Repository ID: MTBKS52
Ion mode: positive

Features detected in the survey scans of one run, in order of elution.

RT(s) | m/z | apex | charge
1047 | 502.436 | 1.8e1 | -
1048 | 539.536 | 6.7e1 | -
1048 | 583.600 | 5.5e1 | -
1048 | 726.678 | 5.2e1 | -
1048 | 641.577 | 5.1e1 | -
1048 | 750.731 | 3.0e1 | -
1048 | 748.756 | 3.0e1 | -
1048 | 870.788 | 2.8e1 | -
1048 | 838.825 | 5.3e1 | -
1048 | 713.649 | 4.9e1 | -
1048 | 484.485 | 4.3e1 | -
1048 | 555.573 | 4.1e1 | -
1048 | 514.533 | 3.3e1 | -
1048 | 355.275 | 2.9e1 | -
1048 | 529.448 | 2.9e1 | -
1048 | 743.512 | 2.7e1 | -
1048 | 757.743 | 2.3e1 | -
1049 | 702.686 | 7.6e1 | -
1049 | 561.510 | 6.3e1 | -
1049 | 469.927 | 5.0e1 | -
1049 | 585.508 | 4.7e1 | -
1049 | 740.699 | 3.8e1 | -
1049 | 870.772 | 3.6e1 | -
1049 | 454.428 | 2.7e1 | -
1049 | 798.765 | 2.4e1 | -
1049 | 603.559 | 7.8e1 | -
1049 | 560.513 | 7.6e1 | -
1049 | 601.531 | 7.1e1 | -
1049 | 615.552 | 6.8e1 | -
1049 | 537.521 | 6.6e1 | -
1049 | 546.501 | 6.4e1 | -
1049 | 533.487 | 4.7e1 | -
1049 | 443.328 | 4.3e1 | -
1049 | 500.517 | 2.4e1 | -
1049 | 641.679 | 1.9e1 | -
1050 | 523.495 | 3.9e1 | -
1050 | 406.336 | 3.8e1 | -
1050 | 401.939 | 3.4e1 | -
1050 | 877.842 | 2.0e1 | -
1050 | 1042.777 | 1.8e1 | -
1050 | 628.570 | 7.3e1 | -
1050 | 532.482 | 6.4e1 | -
1050 | 724.684 | 4.9e1 | -
1050 | 584.612 | 4.7e1 | -
1050 | 756.743 | 3.0e1 | -
1050 | 708.499 | 3.0e1 | 1
1050 | 464.416 | 2.3e1 | -
1050 | 441.305 | 1.6e1 | -
1051 | 689.655 | 7.4e1 | -
1051 | 496.487 | 6.5e1 | -
1051 | 559.497 | 5.4e1 | -
1051 | 530.478 | 4.2e1 | -
1051 | 480.443 | 3.1e1 | -
1051 | 556.468 | 3.0e1 | -
1051 | 147.936 | 1.8e1 | -
1051 | 600.537 | 7.3e1 | -
1051 | 702.857 | 6.8e1 | -
1051 | 671.625 | 6.3e1 | -
1051 | 673.631 | 6.3e1 | -
1051 | 685.625 | 5.5e1 | -
1051 | 518.468 | 3.8e1 | -
1051 | 758.749 | 3.2e1 | -
1051 | 543.470 | 3.1e1 | -
1051 | 681.709 | 2.7e1 | -
1051 | 136.024 | 2.1e1 | -
1051 | 197.977 | 2.0e1 | -
1052 | 575.532 | 7.0e1 | -
1052 | 563.530 | 6.8e1 | -
1052 | 712.666 | 5.1e1 | -
1052 | 570.595 | 4.2e1 | -
1052 | 763.515 | 2.6e1 | -
1052 | 657.599 | 7.0e1 | -
1052 | 338.341 | 4.6e1 | -
1052 | 494.464 | 4.5e1 | -
1052 | 422.345 | 4.3e1 | -
1052 | 545.477 | 4.3e1 | -
1052 | 509.476 | 3.8e1 | -
1052 | 727.674 | 3.7e1 | -
1053 | 659.626 | 7.7e1 | -
1053 | 614.568 | 6.9e1 | -
1053 | 611.639 | 5.2e1 | -
1053 | 802.794 | 5.1e1 | -
1053 | 542.559 | 4.9e1 | -
1053 | 470.465 | 2.5e1 | -
1053 | 503.428 | 2.3e1 | -
1053 | 313.232 | 1.9e1 | -
1053 | 522.501 | 7.5e1 | -
1053 | 601.543 | 6.1e1 | -
1053 | 573.513 | 5.6e1 | -
1053 | 530.466 | 2.9e1 | -
1053 | 513.398 | 2.2e1 | -
1053 | 788.809 | 2.0e1 | -
1054 | 574.534 | 7.7e1 | -
1054 | 537.510 | 7.0e1 | -
1054 | 508.486 | 6.6e1 | -
1054 | 629.563 | 6.5e1 | -
1054 | 525.508 | 4.7e1 | -
1054 | 598.632 | 3.9e1 | -
1054 | 492.456 | 3.5e1 | -
1054 | 480.461 | 3.1e1 | -
1054 | 456.457 | 1.8e1 | -
1054 | 591.552 | 7.7e1 | -
1054 | 572.513 | 5.7e1 | -
1054 | 641.569 | 5.3e1 | -
1054 | 701.668 | 4.8e1 | -
1054 | 498.497 | 4.7e1 | -
1054 | 532.490 | 4.5e1 | -
1054 | 726.672 | 4.2e1 | -
1054 | 464.424 | 2.4e1 | -
1054 | 619.440 | 2.4e1 | -
1054 | 341.268 | 2.0e1 | -
1055 | 560.523 | 7.0e1 | -
1055 | 656.603 | 6.8e1 | -
1055 | 681.614 | 5.5e1 | -
1055 | 494.474 | 4.7e1 | -
1055 | 703.698 | 3.6e1 | -
1055 | 186.152 | 3.0e1 | -
1055 | 741.671 | 2.9e1 | -
1055 | 466.442 | 2.5e1 | -
1055 | 243.949 | 1.7e1 | -
1055 | 685.445 | 5.8e1 | -
1055 | 597.620 | 5.2e1 | -
1055 | 506.463 | 4.6e1 | -
1055 | 492.443 | 3.0e1 | -
1055 | 326.874 | 3.0e1 | -
1055 | 157.085 | 2.9e1 | -
1055 | 462.860 | 2.4e1 | -
1056 | 129.988 | 4.1e1 | -
1056 | 518.470 | 3.6e1 | -
1056 | 528.553 | 3.2e1 | -
1056 | 938.749 | 3.0e1 | -
1056 | 877.834 | 1.9e1 | -
1056 | 294.943 | 1.7e1 | -
1056 | 601.534 | 5.3e1 | -
1056 | 555.571 | 3.4e1 | -
1057 | 687.671 | 4.5e1 | -
1057 | 870.763 | 4.3e1 | -
1057 | 399.304 | 3.1e1 | -
1057 | 338.336 | 2.9e1 | -
1057 | 584.502 | 2.4e1 | -
1057 | 197.973 | 1.6e1 | -
1057 | 570.592 | 4.8e1 | -
1057 | 484.493 | 3.2e1 | -
1057 | 686.435 | 2.9e1 | -
1057 | 841.791 | 2.3e1 | -
1057 | 355.284 | 2.2e1 | -
1058 | 637.631 | 7.4e1 | -
1058 | 706.701 | 6.5e1 | -
1058 | 938.762 | 4.7e1 | -
1058 | 760.773 | 4.6e1 | -
1058 | 556.568 | 4.1e1 | -
1058 | 696.639 | 3.9e1 | -
1058 | 1081.822 | 3.5e1 | -
1058 | 876.826 | 1.7e1 | -
1058 | 469.927 | 6.1e1 | -
1058 | 641.564 | 4.6e1 | -
1058 | 1006.748 | 4.5e1 | -
1058 | 673.891 | 4.4e1 | -
1058 | 1278.705 | 3.0e1 | -
1058 | 1518.710 | 2.5e1 | -
1059 | 870.776 | 5.2e1 | -
1059 | 1074.740 | 4.2e1 | -
1059 | 583.878 | 1.8e1 | -
1059 | 802.785 | 6.4e1 | -
1059 | 684.629 | 5.9e1 | -
1059 | 698.656 | 5.9e1 | -
1059 | 809.863 | 5.7e1 | -
1059 | 605.904 | 5.2e1 | -
1059 | 1314.750 | 4.8e1 | -
1059 | 683.619 | 4.1e1 | -
1059 | 945.838 | 3.9e1 | -
1059 | 695.626 | 3.8e1 | -
1059 | 1013.830 | 3.2e1 | -
1060 | 1110.791 | 7.8e1 | -
1060 | 651.649 | 7.3e1 | -
1060 | 712.652 | 5.0e1 | -
1060 | 705.701 | 4.8e1 | -
1060 | 1382.747 | 3.6e1 | -
1060 | 786.818 | 3.2e1 | -
1060 | 487.376 | 2.8e1 | -
1060 | 768.739 | 2.1e1 | -
1060 | 1210.718 | 3.8e1 | -
1060 | 530.471 | 3.0e1 | -
1060 | 922.794 | 2.7e1 | -
1060 | 1076.790 | 2.2e1 | -
1060 | 1247.744 | 1.9e1 | -
1061 | 593.575 | 7.7e1 | -
1061 | 654.619 | 7.1e1 | -
1061 | 575.518 | 5.6e1 | -
1061 | 669.624 | 5.5e1 | -
1061 | 710.654 | 3.8e1 | -
1061 | 839.832 | 3.2e1 | -
1061 | 684.640 | 6.5e1 | -
1061 | 718.717 | 5.9e1 | -
1061 | 584.608 | 5.3e1 | -
1061 | 506.471 | 5.1e1 | -
1061 | 547.494 | 4.8e1 | -
1061 | 533.481 | 3.9e1 | -
1061 | 907.821 | 3.1e1 | 1
1061 | 1217.764 | 2.5e1 | -
1062 | 629.572 | 7.1e1 | -
1062 | 537.516 | 5.9e1 | -
1062 | 537.916 | 4.7e1 | -
1062 | 756.729 | 4.4e1 | -
1062 | 683.635 | 4.3e1 | -
1062 | 740.701 | 3.4e1 | -
1062 | 431.927 | 2.5e1 | -
1062 | 907.841 | 2.2e1 | -
1062 | 886.772 | 2.0e1 | -
1062 | 1181.777 | 1.9e1 | -
1062 | 657.601 | 6.8e1 | -
1062 | 675.651 | 6.6e1 | -
1062 | 601.546 | 6.5e1 | -
1062 | 694.689 | 6.2e1 | -
1062 | 682.650 | 5.6e1 | -
1062 | 666.826 | 3.8e1 | -
1062 | 709.646 | 3.6e1 | -
1062 | 1149.792 | 3.1e1 | -
1062 | 763.715 | 2.7e1 | -
1062 | 443.333 | 2.6e1 | -
1062 | 446.897 | 2.4e1 | -
1063 | 651.659 | 7.5e1 | -
1063 | 741.879 | 5.4e1 | -
1063 | 877.847 | 5.3e1 | -
1063 | 689.661 | 5.2e1 | -
1063 | 697.644 | 4.4e1 | -
1063 | 809.858 | 4.0e1 | -
1063 | 338.348 | 1.9e1 | -
1063 | 553.548 | 6.5e1 | -
1063 | 687.652 | 6.1e1 | -
1063 | 677.670 | 6.0e1 | -
1063 | 546.497 | 5.6e1 | -
1063 | 717.685 | 4.1e1 | -
1063 | 514.532 | 3.4e1 | -
1063 | 597.499 | 3.0e1 | -
1063 | 543.463 | 2.8e1 | -
1063 | 855.816 | 2.7e1 | -
1064 | 563.525 | 7.0e1 | -
1064 | 522.498 | 6.9e1 | -
1064 | 615.563 | 6.7e1 | -
1064 | 572.518 | 6.2e1 | -
1064 | 611.631 | 6.2e1 | -
1064 | 575.529 | 5.8e1 | -
1064 | 682.626 | 5.7e1 | -
1064 | 612.546 | 5.2e1 | -
1064 | 627.560 | 4.9e1 | -
1064 | 870.775 | 4.9e1 | -
1064 | 726.693 | 4.4e1 | -
1064 | 413.271 | 4.1e1 | -
1064 | 406.339 | 3.4e1 | -
1064 | 483.455 | 2.0e1 | -
1064 | 515.897 | 1.5e1 | -
1064 | 589.550 | 7.5e1 | -
1064 | 700.664 | 7.4e1 | -
1064 | 702.682 | 7.0e1 | -
1064 | 573.510 | 6.2e1 | -
1064 | 714.683 | 5.9e1 | -
1064 | 530.834 | 2.4e1 | -
1064 | 761.711 | 1.9e1 | -
1064 | 1127.790 | 1.4e1 | -
1065 | 577.549 | 7.6e1 | -
1065 | 526.532 | 7.5e1 | -
1065 | 651.647 | 7.2e1 | -
1065 | 539.534 | 7.0e1 | -
1065 | 669.608 | 5.8e1 | -
1065 | 103.959 | 5.2e1 | -
1065 | 520.477 | 5.1e1 | -
1065 | 673.892 | 4.1e1 | -
1065 | 656.610 | 6.8e1 | -
1065 | 508.490 | 6.3e1 | -
1065 | 535.496 | 5.9e1 | -
1065 | 696.631 | 5.7e1 | -
1065 | 525.513 | 5.5e1 | -
1065 | 711.657 | 3.7e1 | -
1065 | 1006.752 | 2.9e1 | -
1065 | 841.790 | 2.4e1 | -
1065 | 490.440 | 2.1e1 | -
1066 | 659.619 | 7.7e1 | -
1066 | 561.508 | 6.3e1 | -
1066 | 549.513 | 6.0e1 | -
1066 | 679.687 | 4.6e1 | -
1066 | 129.990 | 3.5e1 | -
1066 | 766.724 | 3.3e1 | -
1067 | 671.615 | 5.9e1 | -
1067 | 597.604 | 5.7e1 | -
1067 | 683.622 | 5.2e1 | -
1067 | 545.477 | 3.8e1 | -
1067 | 537.908 | 3.5e1 | -
1067 | 504.448 | 3.3e1 | -
1067 | 493.454 | 2.4e1 | -
1067 | 495.472 | 2.4e1 | -
1067 | 556.475 | 2.1e1 | -
1067 | 546.504 | 6.1e1 | -
1067 | 498.499 | 4.7e1 | -
1067 | 651.657 | 4.6e1 | -
1067 | 760.756 | 3.5e1 | -
1067 | 789.771 | 1.9e1 | -
1068 | 684.627 | 5.3e1 | -
1068 | 728.696 | 4.4e1 | -
1068 | 468.451 | 3.0e1 | -
1068 | 503.429 | 2.7e1 | -
1068 | 798.787 | 1.7e1 | -
1068 | 625.654 | 5.4e1 | -
1069 | 487.819 | 5.4e1 | -
1069 | 445.797 | 6.8e1 | -
1069 | 178.992 | 3.1e1 | -
1070 | 312.891 | 7.7e1 | -
1070 | 183.969 | 7.4e1 | -
1070 | 462.825 | 7.2e1 | -
1070 | 284.909 | 6.0e1 | -
1070 | 422.791 | 4.8e1 | -
1070 | 389.806 | 3.0e1 | -
1070 | 145.984 | 2.4e1 | -
1070 | 229.862 | 2.8e1 | -
1071 | 169.979 | 7.8e1 | -
1071 | 420.788 | 5.6e1 | -
1071 | 158.005 | 3.2e1 | -
1071 | 239.892 | 5.9e1 | -
1072 | 165.987 | 5.6e1 | -
1072 | 156.971 | 5.4e1 | -
1072 | 163.991 | 3.4e1 | -
1073 | 358.819 | 4.7e1 | -
1073 | 145.929 | 4.2e1 | -
1073 | 370.835 | 4.1e1 | -
1073 | 377.794 | 1.8e1 | -
1073 | 139.466 | 1.2e1 | -
1074 | 133.928 | 7.2e1 | -
1074 | 294.862 | 5.4e1 | -
1074 | 122.971 | 1.3e1 | -
1074 | 201.977 | 6.2e1 | -
1074 | 129.957 | 2.2e1 | -
1075 | 112.959 | 6.5e1 | -
1075 | 259.887 | 5.2e1 | -
1075 | 144.979 | 2.4e1 | -
1075 | 279.863 | 1.8e1 | -
1075 | 145.934 | 6.1e1 | -
1075 | 453.786 | 5.5e1 | -
1075 | 263.871 | 3.1e1 | -
1075 | 151.952 | 2.5e1 | -
1076 | 110.521 | 5.9e1 | -
1076 | 408.787 | 5.6e1 | -
1076 | 115.967 | 5.0e1 | -
1076 | 124.957 | 2.3e1 | -
1076 | 147.969 | 7.8e1 | -
1076 | 146.977 | 3.7e1 | -
1076 | 109.021 | 3.1e1 | -
1076 | 683.579 | 1.1e1 | -
1077 | 309.843 | 4.0e1 | -
1077 | 139.965 | 7.0e1 | -
1077 | 455.769 | 4.2e1 | -
1077 | 405.800 | 2.2e1 | -
1077 | 566.701 | 1.4e1 | -
1078 | 414.747 | 6.3e1 | -
1078 | 338.846 | 6.2e1 | -
1078 | 236.950 | 3.6e1 | -
1078 | 490.737 | 1.6e1 | -
1078 | 185.963 | 6.0e1 | -
1078 | 133.970 | 3.0e1 | -
1078 | 336.860 | 2.8e1 | -
1078 | 173.953 | 2.2e1 | -
1078 | 484.788 | 2.2e1 | -
1078 | 100.511 | 2.1e1 | -
1079 | 652.643 | 2.1e1 | -
1079 | 194.918 | 1.6e1 | -
1079 | 137.963 | 1.6e1 | -
1079 | 386.836 | 5.6e1 | -
1079 | 144.985 | 5.1e1 | -
1079 | 426.848 | 1.7e1 | -
1080 | 210.924 | 6.1e1 | -
1080 | 503.756 | 2.1e1 | -
1080 | 103.957 | 1.5e1 | -
1080 | 305.871 | 6.3e1 | -
1081 | 387.826 | 2.2e1 | -
1081 | 443.775 | 1.5e1 | -
1081 | 165.448 | 6.3e1 | -
1081 | 223.913 | 3.9e1 | -
1081 | 131.931 | 2.8e1 | -
1081 | 508.726 | 1.4e1 | -
1082 | 117.935 | 2.7e1 | -
1082 | 125.471 | 2.6e1 | -
1082 | 232.951 | 1.9e1 | -
1082 | 136.461 | 1.8e1 | -
1082 | 310.846 | 5.6e1 | -
1082 | 134.476 | 2.4e1 | -
1082 | 502.765 | 1.6e1 | -
1082 | 203.400 | 1.4e1 | -
1083 | 185.921 | 2.6e1 | -
1083 | 486.759 | 2.0e1 | -
1083 | 166.445 | 1.2e1 | -
1084 | 410.778 | 3.8e1 | -
1084 | 287.889 | 7.8e1 | -
1084 | 453.791 | 1.6e1 | -
1084 | 127.457 | 1.5e1 | -
1085 | 114.968 | 7.8e1 | -
1086 | 144.932 | 1.6e1 | -
1086 | 422.767 | 1.4e1 | -
1086 | 293.847 | 6.9e1 | -
1086 | 408.791 | 3.3e1 | -
1087 | 287.892 | 7.2e1 | -
1087 | 305.872 | 5.0e1 | -
